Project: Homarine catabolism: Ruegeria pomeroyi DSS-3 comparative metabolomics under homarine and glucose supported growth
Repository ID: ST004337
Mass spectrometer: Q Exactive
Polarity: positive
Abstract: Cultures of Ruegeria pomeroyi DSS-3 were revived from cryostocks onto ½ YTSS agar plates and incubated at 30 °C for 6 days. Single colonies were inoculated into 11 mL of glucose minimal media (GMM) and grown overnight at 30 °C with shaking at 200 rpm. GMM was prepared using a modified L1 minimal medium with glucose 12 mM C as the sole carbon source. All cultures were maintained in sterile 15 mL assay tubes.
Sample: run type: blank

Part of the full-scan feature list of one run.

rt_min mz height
17.37 118.065 2.9e5
17.64 118.065 3.1e5
17.76 118.065 3.1e5
17.83 60.058 1.9e5
17.84 111.069 1.4e5
17.91 60.058 2.1e5
17.94 118.065 3.1e5
18.04 60.058 2.0e5
18.06 157.074 5.5e5
18.07 118.065 3.1e5
18.22 60.058 2.1e5
18.30 60.058 2.1e5
18.45 118.065 3.1e5
18.57 60.058 2.1e5
18.60 118.065 3.4e5
18.60 94.066 1.5e5
18.91 118.065 3.1e5
18.96 60.058 2.0e5
19.03 60.058 1.9e5
19.21 118.065 3.5e5
19.24 60.058 2.1e5
19.39 60.058 2.0e5
19.45 118.065 3.5e5
19.57 60.058 2.0e5
19.65 118.065 3.4e5
19.68 60.058 2.0e5
20.06 60.058 2.0e5
20.13 118.065 3.5e5
20.26 118.065 3.6e5
20.44 60.058 2.2e5
20.47 118.065 3.6e5
20.52 184.124 3.3e5
20.57 185.127 7.8e6
20.64 118.065 3.4e5
20.71 118.065 3.6e5
20.76 60.065 7.9e5
20.76 60.058 2.6e5
20.92 118.065 3.4e5
21.05 101.071 1.7e5
21.18 92.037 1.6e5
21.21 60.058 2.0e5
21.36 60.058 2.0e5
21.42 75.056 1.4e5
21.57 118.065 3.8e5
22.01 118.065 4.4e5
22.07 118.065 4.4e5
22.11 60.058 2.1e5
22.35 60.058 2.0e5
22.37 101.071 1.6e5
22.43 118.065 3.8e5
22.77 118.065 3.9e5
22.77 60.058 2.0e5
22.91 60.058 2.0e5
22.98 118.065 4.2e5
22.99 128.954 5.2e5
23.01 73.040 1.8e5
23.15 137.984 2.5e5
23.15 74.061 1.6e5
23.33 74.061 2.9e5
23.42 74.061 4.9e5
23.52 103.087 1.9e5
23.52 88.076 1.5e5
23.55 87.056 2.0e5
23.66 118.065 4.7e5
23.66 143.040 3.4e5
23.73 118.065 5.0e5
23.95 114.092 3.0e5
24.00 95.050 2.8e5
24.00 119.040 1.5e5
24.01 139.018 1.7e6
24.01 180.044 9.2e5
24.01 164.067 6.4e5
24.08 126.103 4.3e5
24.33 198.055 1.7e5
24.34 123.041 6.2e5
24.34 90.056 1.9e5
24.36 91.051 4.4e5
24.38 113.071 3.7e5
24.39 102.092 1.6e5
24.41 118.065 7.7e5
24.47 91.051 4.5e5
24.47 141.051 3.4e5
24.50 124.087 4.1e5
24.50 116.002 3.4e5
24.51 119.082 2.8e6
24.51 144.077 1.6e5
24.56 99.056 4.1e5
24.57 86.084 1.8e5
24.59 139.098 2.1e5
24.61 126.066 2.0e5
24.61 161.050 2.0e5
24.61 110.072 1.8e5
24.61 203.956 1.8e5
24.62 97.992 1.0e6
24.64 62.983 1.5e5
24.65 182.078 2.1e5
24.67 74.097 6.2e5
24.67 137.984 2.4e5
24.78 157.029 3.9e5
24.82 162.929 2.4e5
